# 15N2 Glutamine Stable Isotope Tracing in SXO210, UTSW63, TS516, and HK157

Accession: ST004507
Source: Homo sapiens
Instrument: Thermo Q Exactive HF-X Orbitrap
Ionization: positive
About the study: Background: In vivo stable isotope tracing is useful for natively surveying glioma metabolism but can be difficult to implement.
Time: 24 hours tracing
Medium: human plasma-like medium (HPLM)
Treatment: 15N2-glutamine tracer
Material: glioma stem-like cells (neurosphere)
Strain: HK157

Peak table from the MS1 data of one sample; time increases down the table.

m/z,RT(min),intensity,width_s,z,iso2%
284.868,10.46,8.9e4,8,-,-
177.086,10.46,7.4e4,8,-,-
198.088,10.46,7.2e4,9,-,-
518.758,10.46,6.7e4,5,-,-
73.273,10.46,6.1e4,5,-,-
180.086,10.46,6.1e4,12,-,-
444.029,10.46,5.7e4,13,-,-
400.806,10.46,5.7e4,5,-,-
134.044,10.46,5.5e4,8,-,-
310.200,10.46,5.3e4,15,-,-
257.931,10.46,5.1e4,6,-,-
236.889,10.46,5.1e4,7,-,-
264.883,10.46,4.8e4,5,-,-
144.934,10.46,4.1e4,8,-,-
451.882,10.46,4.1e4,6,-,-
307.025,10.46,3.8e4,6,-,-
149.044,10.46,3.7e4,16,-,-
176.884,10.46,3.5e4,7,-,-
118.064,10.46,3.4e4,9,-,-
182.891,10.46,3.3e4,6,-,-
112.075,10.46,2.9e4,96,-,-
159.112,10.46,2.7e4,35,-,-
160.908,10.46,2.7e4,7,-,-
348.960,10.46,2.6e4,8,-,-
209.012,10.46,2.5e4,45,-,-
241.091,10.46,2.3e4,22,-,-
377.915,10.46,2.2e4,10,-,-
166.107,10.48,2.5e5,54,-,-
420.791,10.48,7.6e4,6,-,-
356.838,10.48,7.6e4,5,-,-
358.871,10.48,7.1e4,9,-,-
534.732,10.48,6.5e4,5,-,-
310.808,10.48,4.8e4,6,-,-
340.864,10.48,4.7e4,6,-,-
280.857,10.48,4.5e4,7,-,-
476.786,10.48,4.3e4,6,-,-
198.866,10.48,4.2e4,10,-,-
556.713,10.48,4.2e4,5,-,-
228.195,10.48,4.1e4,10,-,-
416.780,10.48,3.6e4,5,-,-
89.034,10.48,3.5e4,22,-,-
296.831,10.48,3.4e4,6,-,-
204.097,10.48,3.4e4,5,-,-
354.025,10.48,3.0e4,9,-,-
488.948,10.48,2.9e4,9,-,-
193.133,10.48,2.7e4,36,-,-
306.851,10.48,2.3e4,6,-,-
374.844,10.50,6.3e4,9,-,-
212.841,10.50,5.6e4,11,-,-
429.010,10.50,5.0e4,9,-,-
159.076,10.50,4.7e4,10,-,-
378.056,10.50,4.3e4,14,-,-
262.896,10.50,4.1e4,12,-,-
345.086,10.50,4.0e4,19,-,-
220.886,10.50,3.6e4,15,-,-
160.910,10.50,3.4e4,6,-,-
77.071,10.50,3.4e4,81,-,-
138.066,10.50,2.2e4,38,-,-
489.947,10.50,2.2e4,8,-,-
196.868,10.52,3.2e5,12,-,-
301.042,10.52,8.4e4,12,-,-
322.824,10.52,6.0e4,8,-,-
122.071,10.52,5.9e4,5,-,-
338.798,10.52,4.7e4,9,-,-
492.814,10.52,3.1e4,12,-,-
313.063,10.52,2.2e4,9,-,-
399.143,10.54,3.8e4,12,-,-
476.840,10.54,3.1e4,7,-,-
236.860,10.54,2.8e4,8,-,-
194.997,10.54,2.1e4,26,-,-
252.047,10.57,2.2e4,9,-,-
158.921,10.59,4.6e4,40,-,-
85.076,10.59,2.2e4,61,-,-
304.898,10.61,8.4e4,38,-,-
172.922,10.61,3.2e4,13,-,-
236.898,10.61,3.2e4,11,-,-
400.886,10.61,2.7e4,19,-,-
340.880,10.61,2.4e4,12,-,-
96.921,10.63,1.2e5,36,-,-
80.948,10.63,1.1e5,88,-,-
320.872,10.63,6.2e4,88,-,-
212.042,10.63,3.3e4,13,-,-
196.877,10.63,2.7e4,26,-,-
157.169,10.63,2.6e4,14,-,-
162.112,10.63,2.4e4,52,-,-
337.886,10.67,2.3e4,26,-,-
376.838,10.67,2.2e4,9,-,-
338.882,10.69,6.9e4,80,-,-
266.864,10.69,4.5e4,40,-,-
122.084,10.69,4.1e4,14,-,-
78.955,10.71,3.1e5,241,-,-
142.947,10.71,7.2e4,60,-,-
164.929,10.71,5.4e4,40,-,-
82.945,10.71,3.8e4,53,-,-
412.888,10.71,2.7e4,22,-,-
98.984,10.71,2.6e4,33,-,-
306.857,10.71,2.6e4,11,-,-
149.059,10.71,2.3e4,11,-,-
303.902,10.71,2.2e4,19,-,-
322.908,10.73,6.6e4,38,-,-
382.875,10.73,4.6e4,84,-,-
118.065,10.73,2.3e4,20,-,-
398.849,10.75,4.8e4,40,-,-
200.893,10.75,4.3e4,67,-,-
390.981,10.75,3.7e4,40,-,-
252.048,10.75,3.1e4,31,-,-
319.876,10.75,2.3e4,14,-,-
381.078,10.75,2.2e4,12,-,-
269.017,10.77,2.2e5,100,-,-
94.929,10.77,1.5e5,156,-,-
175.143,10.77,1.1e5,14,-,-
309.164,10.77,4.6e4,22,-,-
158.165,10.77,2.5e4,107,-,-
377.933,10.77,2.2e4,15,-,-
136.061,10.79,1.6e5,16,-,-
253.043,10.79,1.0e5,171,-,-
97.028,10.79,4.5e4,14,-,-
110.060,10.79,3.4e4,13,-,-
202.885,10.79,3.2e4,18,-,-
566.922,10.79,2.8e4,14,-,-
566.893,10.81,6.1e4,15,-,-
582.867,10.81,2.4e4,13,-,-
544.911,10.83,9.2e4,14,-,-
547.969,10.83,7.9e4,14,1,-
550.919,10.83,5.4e4,13,-,-
156.980,10.83,5.1e4,67,-,-
544.899,10.83,3.3e4,14,-,-
588.875,10.83,3.0e4,18,-,-
234.917,10.83,2.4e4,26,-,-
141.065,10.83,2.4e4,40,-,-
506.956,10.85,2.6e5,14,1,-
506.943,10.85,1.6e5,14,1,-
528.938,10.85,1.4e5,13,-,-
522.930,10.85,1.0e5,14,-,-
528.925,10.85,7.5e4,14,-,-
278.902,10.85,4.6e4,40,-,-
563.947,10.85,4.1e4,14,-,-
648.884,10.85,2.3e4,14,-,-
502.000,10.87,1.0e5,14,-,-
72.081,10.87,9.5e4,41,-,-
176.875,10.87,6.3e4,55,-,-
72.081,10.87,4.3e4,32,-,-
107.966,10.87,2.6e4,18,-,-
149.044,10.87,2.6e4,20,-,-
128.082,10.87,2.5e4,19,-,-
588.903,10.87,2.4e4,14,-,-
301.042,10.87,2.3e4,9,-,-
104.992,10.89,1.3e5,150,-,-
112.895,10.89,8.0e4,59,-,-
131.121,10.89,5.3e4,14,-,-
139.050,10.89,3.1e4,54,-,-
206.066,10.89,2.6e4,21,-,-
296.101,10.89,2.2e4,31,-,-
162.899,10.91,5.7e4,38,-,-
572.900,10.91,2.6e4,13,-,-
344.892,10.91,2.1e4,8,-,-
132.076,10.93,2.0e5,7,-,-
147.076,10.93,8.0e4,6,-,-
199.998,10.93,5.3e4,40,-,-
98.919,10.93,3.3e4,67,-,-
213.159,10.93,3.2e4,8,-,-
521.946,10.93,3.0e4,5,-,-
85.051,10.93,2.4e4,27,-,-
396.841,10.93,2.2e4,38,-,-
260.906,10.95,3.0e4,13,-,-
149.059,10.95,2.8e4,49,-,-
322.076,10.95,2.6e4,57,-,-
483.989,10.97,1.7e5,14,1,-
131.120,10.97,5.5e4,16,-,-
505.959,10.97,5.2e4,14,-,-
294.876,10.97,4.4e4,12,-,-
131.090,10.97,3.5e4,21,-,-
142.086,10.97,2.6e4,29,-,-
218.936,10.97,2.5e4,20,-,-
118.062,10.97,2.4e4,157,-,-
505.972,10.99,5.1e4,16,-,-
195.122,10.99,3.3e4,27,-,-
107.085,10.99,2.3e4,46,-,-
127.050,10.99,2.2e4,13,-,-
449.113,10.99,2.2e4,8,-,-
136.061,11.00,1.6e5,25,-,-
244.932,11.00,4.6e4,42,-,-
527.953,11.00,3.1e4,9,-,-
105.074,11.00,2.4e4,13,-,-
252.971,11.02,1.2e5,9,-,-
236.997,11.02,1.0e5,13,-,-
274.953,11.02,5.4e4,11,-,-
215.015,11.02,3.8e4,12,-,-
419.313,11.02,3.6e4,69,-,-
258.979,11.02,3.2e4,18,-,-
526.811,11.02,2.4e4,34,-,-
89.034,11.02,2.3e4,13,-,-
543.927,11.02,2.2e4,11,-,-
118.088,11.04,3.6e4,8,-,-
309.093,11.04,2.7e4,25,-,-
420.831,11.04,2.3e4,99,-,-
122.056,11.06,7.0e4,49,-,-
270.021,11.06,2.3e4,41,-,-
376.898,11.08,2.7e4,20,-,-
496.867,11.08,2.2e4,19,-,-
337.886,11.08,2.2e4,14,-,-
180.903,11.10,4.7e4,40,-,-
223.080,11.10,2.4e4,11,-,-
224.907,11.12,2.3e4,73,-,-
82.052,11.14,2.1e4,23,-,-
89.079,11.14,2.1e4,60,-,-
164.127,11.16,4.0e4,15,-,-
446.082,11.16,3.3e4,9,-,-
209.012,11.16,2.8e4,19,-,-
286.848,11.18,3.6e4,13,-,-
302.822,11.18,3.1e4,11,-,-
306.092,11.18,3.0e4,8,-,-
150.026,11.18,2.7e4,114,-,-
284.847,11.18,2.3e4,9,-,-
157.169,11.18,2.2e4,28,-,-
424.100,11.20,6.6e4,12,-,-
283.848,11.20,2.2e4,12,-,-
328.073,11.22,3.8e4,13,-,-
169.133,11.22,3.3e4,11,-,-
300.821,11.22,3.1e4,11,-,-
143.106,11.22,2.3e4,32,-,-
244.190,11.22,2.2e4,62,-,-
313.112,11.24,2.2e4,62,-,-
299.060,11.24,2.1e4,43,-,-
388.225,11.28,2.5e4,57,-,-
194.997,11.28,2.3e4,41,-,-
220.924,11.30,2.8e4,95,-,-
203.149,11.32,2.1e5,19,1,-
156.990,11.32,2.4e4,9,-,-
336.846,11.32,2.2e4,8,-,-
90.074,11.34,4.8e4,19,-,-
338.340,11.36,2.6e4,26,-,-
197.053,11.36,2.5e4,9,-,-
208.934,11.38,2.9e4,96,-,-
396.840,11.38,2.8e4,18,-,-
234.917,11.38,2.5e4,19,-,-
394.874,11.38,2.2e4,11,-,-
298.186,11.40,1.1e5,20,-,-
122.088,11.40,2.8e4,26,-,-
421.171,11.42,4.0e4,84,-,-
448.117,11.44,4.0e4,11,-,-
250.891,11.45,4.6e4,86,-,-
496.868,11.47,2.7e4,14,-,-
586.991,11.47,2.3e4,14,-,-
149.023,11.49,3.4e5,320,-,-
189.159,11.49,2.2e5,16,-,-
146.925,11.49,4.6e4,96,-,-
233.967,11.49,2.3e4,23,-,-
234.910,11.49,2.3e4,19,-,-
303.902,11.49,2.1e4,36,-,-
523.996,11.51,3.1e5,18,1,-
563.975,11.51,3.5e4,14,-,-
545.978,11.53,8.0e4,14,-,-
218.149,11.53,5.6e4,13,-,-
567.960,11.53,3.5e4,14,-,-
561.951,11.53,2.7e4,14,-,-
202.885,11.53,2.4e4,21,-,-
369.248,11.55,6.4e4,27,1,-
122.078,11.55,4.2e4,9,-,-
545.964,11.55,3.1e4,16,-,-
179.128,11.55,2.6e4,19,-,-
190.162,11.55,2.4e4,15,-,-
94.065,11.55,2.4e4,11,-,-
278.902,11.57,4.8e4,48,-,-
223.081,11.57,2.6e4,21,-,-
296.101,11.59,2.6e4,15,-,-
381.078,11.59,2.6e4,12,-,-
618.994,11.61,5.2e4,8,-,-
194.102,11.61,2.6e4,33,-,-
405.007,11.63,2.9e5,12,1,-
97.028,11.63,7.4e4,13,-,-
426.989,11.63,3.9e4,15,-,-
646.984,11.63,3.8e4,7,-,-
209.012,11.63,2.1e4,36,-,-
603.020,11.65,1.1e5,12,1,-
625.002,11.65,8.2e4,11,-,-
315.078,11.65,7.7e4,21,-,-
640.976,11.65,5.5e4,13,-,-
598.065,11.65,5.0e4,11,-,-
240.093,11.65,2.6e4,176,-,-
170.128,11.67,2.8e5,118,-,-
357.248,11.67,6.0e4,15,-,-
185.128,11.67,5.2e4,25,-,-
90.074,11.67,5.0e4,5,-,-
662.959,11.67,3.8e4,13,-,-
412.887,11.67,2.8e4,46,-,-
684.940,11.67,2.5e4,11,-,-
82.026,11.67,2.3e4,13,-,-
76.075,11.69,6.7e4,22,-,-
228.231,11.69,3.3e4,19,-,-
422.034,11.69,2.9e4,12,-,-
321.912,11.69,2.3e4,15,-,-
341.002,11.71,4.7e4,9,-,-
96.927,11.71,3.1e4,21,-,-
124.085,11.71,3.1e4,13,-,-
180.044,11.71,2.8e4,6,-,-
80.954,11.71,2.7e4,100,-,-
400.885,11.71,2.4e4,23,-,-
187.037,11.73,6.7e4,32,-,-
122.106,11.73,6.3e4,50,-,-
250.037,11.73,3.6e4,15,-,-
245.070,11.73,2.7e4,21,-,-
419.314,11.73,2.6e4,16,-,-
94.045,11.73,2.3e4,15,-,-
89.079,11.73,2.3e4,42,-,-
90.074,11.75,3.8e4,5,-,-
202.068,11.75,2.7e4,63,-,-
262.976,11.75,2.5e4,13,-,-
243.157,11.75,2.3e4,19,-,-
224.062,11.75,2.2e4,32,-,-
85.028,11.77,2.5e4,25,-,-
151.115,11.77,2.3e4,33,-,-
117.102,11.79,6.6e4,60,-,-
122.106,11.79,6.2e4,14,-,-
316.953,11.79,2.9e4,9,-,-
118.110,11.79,2.3e4,157,-,-
392.909,11.79,2.3e4,11,-,-
90.074,11.81,3.8e4,5,-,-
72.081,11.81,3.0e4,25,-,-
311.133,11.81,2.7e4,84,-,-
135.101,11.81,2.6e4,29,-,-
365.206,11.81,2.4e4,101,-,-
217.081,11.81,2.2e4,12,-,-
194.102,11.85,2.6e4,27,-,-
372.070,11.85,2.3e4,35,-,-
160.096,11.85,2.3e4,34,-,-
388.225,11.85,2.2e4,39,-,-
115.086,11.87,2.1e5,18,-,-
136.061,11.87,1.7e5,94,-,-
110.060,11.87,2.6e4,26,-,-
270.953,11.87,2.4e4,13,-,-
184.919,11.88,6.0e4,53,-,-
134.100,11.88,5.9e4,20,-,-
122.074,11.88,2.6e4,52,-,-
97.064,11.88,2.2e4,18,-,-
97.076,11.92,3.3e4,68,-,-
299.922,11.92,2.6e4,27,-,-
188.175,11.92,2.4e4,9,-,-
476.795,11.92,2.4e4,11,-,-
118.064,11.92,2.3e4,14,-,-
237.115,11.94,4.3e4,16,-,-
180.903,11.96,5.2e4,33,-,-
526.811,11.96,3.5e4,21,-,-
234.917,11.96,3.2e4,9,-,-
418.891,11.96,2.5e4,33,-,-
432.084,11.98,2.6e4,30,-,-
228.231,12.00,3.2e4,48,-,-
166.086,12.00,2.8e4,33,-,-
115.094,12.00,2.5e4,42,-,-
180.044,12.00,2.5e4,16,-,-
303.902,12.00,2.4e4,21,-,-
194.997,12.00,2.3e4,18,-,-
316.953,12.02,2.9e4,5,-,-
127.086,12.02,2.4e4,25,-,-
290.883,12.06,2.3e4,9,-,-
194.854,12.08,2.2e4,20,-,-
353.933,12.08,2.1e4,8,-,-
162.906,12.10,6.5e4,23,-,-
118.064,12.10,2.4e4,7,-,-
449.111,12.12,2.3e4,11,-,-
224.835,12.14,5.5e4,12,-,-
240.883,12.14,3.6e4,25,-,-
262.977,12.14,3.0e4,48,-,-
184.888,12.16,5.0e4,21,-,-
456.816,12.16,3.8e4,9,-,-
207.158,12.16,3.4e4,18,-,-
470.841,12.16,2.3e4,8,-,-
222.087,12.16,2.1e4,13,-,-
200.862,12.18,6.2e4,21,-,-
149.044,12.20,2.3e4,11,-,-
90.074,12.22,3.5e4,8,-,-
151.096,12.22,2.8e4,15,-,-
149.023,12.24,2.7e5,18,-,-
256.857,12.24,2.9e4,16,-,-
472.790,12.24,2.8e4,29,-,-
89.072,12.24,2.5e4,47,-,-
178.880,12.26,3.8e4,23,-,-
536.858,12.26,2.2e4,15,-,-
141.065,12.27,2.7e4,18,-,-
449.112,12.27,2.2e4,14,-,-
170.128,12.29,2.6e5,13,-,-
394.874,12.31,2.6e4,52,-,-
134.081,12.31,2.3e4,26,-,-
200.102,12.33,2.2e4,19,-,-
512.771,12.33,2.1e4,8,-,-
118.064,12.35,2.8e4,16,-,-
252.048,12.35,2.5e4,41,-,-
144.982,12.35,2.3e4,14,-,-
122.106,12.37,6.4e4,15,-,-
102.055,12.37,5.9e4,23,-,-
314.146,12.37,3.3e4,25,-,-
122.088,12.37,2.5e4,28,-,-
72.081,12.37,2.4e4,29,-,-
85.076,12.37,2.2e4,11,-,-
345.086,12.39,3.6e4,32,-,-
434.866,12.39,2.9e4,48,-,-
193.133,12.39,2.8e4,107,-,-
394.946,12.39,2.7e4,14,-,-
196.877,12.39,2.5e4,49,-,-
299.942,12.39,2.2e4,6,-,-
